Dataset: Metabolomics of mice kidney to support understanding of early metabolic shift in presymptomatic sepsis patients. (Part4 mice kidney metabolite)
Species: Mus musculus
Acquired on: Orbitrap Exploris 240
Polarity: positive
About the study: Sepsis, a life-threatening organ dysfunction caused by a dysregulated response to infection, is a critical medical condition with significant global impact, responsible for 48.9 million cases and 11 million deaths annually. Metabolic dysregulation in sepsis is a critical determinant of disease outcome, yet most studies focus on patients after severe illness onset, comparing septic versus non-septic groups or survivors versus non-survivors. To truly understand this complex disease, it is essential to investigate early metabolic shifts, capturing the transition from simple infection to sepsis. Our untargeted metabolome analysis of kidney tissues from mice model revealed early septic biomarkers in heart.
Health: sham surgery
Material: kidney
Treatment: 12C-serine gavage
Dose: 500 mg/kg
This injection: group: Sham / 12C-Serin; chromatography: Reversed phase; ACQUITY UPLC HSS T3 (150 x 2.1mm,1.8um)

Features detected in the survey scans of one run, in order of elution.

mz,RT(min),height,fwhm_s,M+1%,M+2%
279.134,5.37,6.1e5,3,-,-
352.198,5.37,5.3e5,3,-,-
373.220,5.37,3.8e5,3,-,-
239.132,5.37,3.5e5,2,-,-
276.181,5.37,3.4e5,3,-,-
362.211,5.37,3.1e5,3,-,-
332.182,5.37,2.4e5,3,-,-
477.257,5.37,2.1e5,3,-,-
318.166,5.37,1.9e5,4,-,-
136.062,5.38,9.7e5,3,-,-
303.145,5.38,8.0e5,3,16,-
421.193,5.38,7.8e5,3,-,-
591.656,5.38,4.4e5,3,81,-
225.073,5.38,3.3e5,3,-,-
424.741,5.38,3.0e5,3,59,-
250.144,5.38,2.8e5,7,15,-
443.175,5.38,2.6e5,3,-,-
150.055,5.39,1.4e6,3,-,-
183.076,5.39,6.9e5,3,-,-
230.139,5.39,6.7e5,3,-,-
80.049,5.39,6.0e5,90,-,-
182.081,5.39,4.4e5,3,-,-
332.170,5.39,2.5e5,3,-,-
331.234,5.39,2.5e5,3,-,-
294.181,5.41,1.7e6,3,14,-
375.235,5.41,5.2e5,3,-,-
633.321,5.41,4.8e5,3,-,-
397.172,5.41,4.5e5,3,-,-
584.297,5.41,3.8e5,3,49,-
510.939,5.41,3.4e5,3,67,-
473.706,5.41,3.0e5,3,-,-
359.265,5.41,2.1e5,3,-,-
276.108,5.41,2.0e5,10,-,-
485.359,5.42,1.6e6,3,28,-
285.083,5.42,1.4e6,3,-,-
411.745,5.42,1.1e6,3,41,-
307.065,5.42,1.0e6,3,-,-
445.770,5.42,4.1e5,3,13,-
407.229,5.42,3.4e5,5,23,-
344.224,5.42,3.2e5,3,31,-
514.262,5.42,2.4e5,3,-,-
144.065,5.43,7.9e5,3,-,-
76.039,5.43,4.1e5,3,-,-
146.081,5.43,3.2e5,3,-,-
372.688,5.43,2.9e5,3,-,-
84.044,5.43,2.8e5,63,-,-
379.712,5.43,2.1e5,3,-,-
389.203,5.43,1.9e5,3,-,-
267.134,5.44,1.5e6,3,14,-
260.160,5.44,7.2e5,3,-,-
467.741,5.44,2.9e5,3,46,-
170.081,5.44,2.0e5,3,-,-
391.201,5.45,1.9e6,3,17,-
164.074,5.45,1.7e6,3,-,-
373.256,5.45,9.6e5,3,-,-
298.115,5.45,8.4e5,3,14,-
235.111,5.45,5.3e5,3,-,-
262.165,5.45,5.2e5,3,17,-
147.047,5.45,5.1e5,3,-,-
166.072,5.45,5.0e5,3,-,-
334.186,5.45,5.0e5,3,-,-
241.118,5.45,3.6e5,3,-,-
456.731,5.45,2.9e5,3,50,-
501.754,5.45,2.4e5,3,44,-
416.262,5.45,2.1e5,3,-,-
632.303,5.45,1.9e5,3,-,-
252.109,5.46,4.7e5,5,8,-
104.053,5.46,4.7e5,3,-,-
445.277,5.46,4.1e5,3,-,-
144.138,5.46,2.9e5,3,-,-
293.687,5.46,2.7e5,3,-,-
388.229,5.46,2.3e5,3,35,-
430.216,5.46,2.1e5,2,-,-
358.225,5.46,2.0e5,3,-,-
281.113,5.47,6.6e5,3,-,-
265.195,5.47,4.1e5,3,22,-
551.319,5.47,3.7e5,3,-,-
414.264,5.49,7.9e5,3,-,-
340.198,5.49,5.5e5,3,-,-
361.198,5.49,2.9e5,3,-,-
489.778,5.49,2.7e5,3,55,-
239.149,5.49,2.5e5,4,-,-
595.823,5.49,2.1e5,3,62,-
501.719,5.50,1.1e6,3,49,-
252.159,5.50,7.2e5,6,16,-
158.100,5.50,3.3e5,5,-,-
614.000,5.50,2.4e5,3,109,-
331.234,5.50,2.4e5,3,-,-
274.140,5.51,8.3e5,3,-,-
267.098,5.51,7.0e5,3,-,-
133.061,5.51,6.6e5,3,-,-
439.241,5.51,5.3e5,3,17,-
320.174,5.51,5.0e5,3,-,-
288.192,5.51,4.6e5,3,-,-
434.280,5.51,3.5e5,3,48,-
296.122,5.51,3.2e5,3,-,-
422.239,5.51,2.8e5,3,-,-
433.751,5.51,2.5e5,3,-,-
310.140,5.51,2.4e5,3,-,-
120.044,5.51,2.3e5,3,-,-
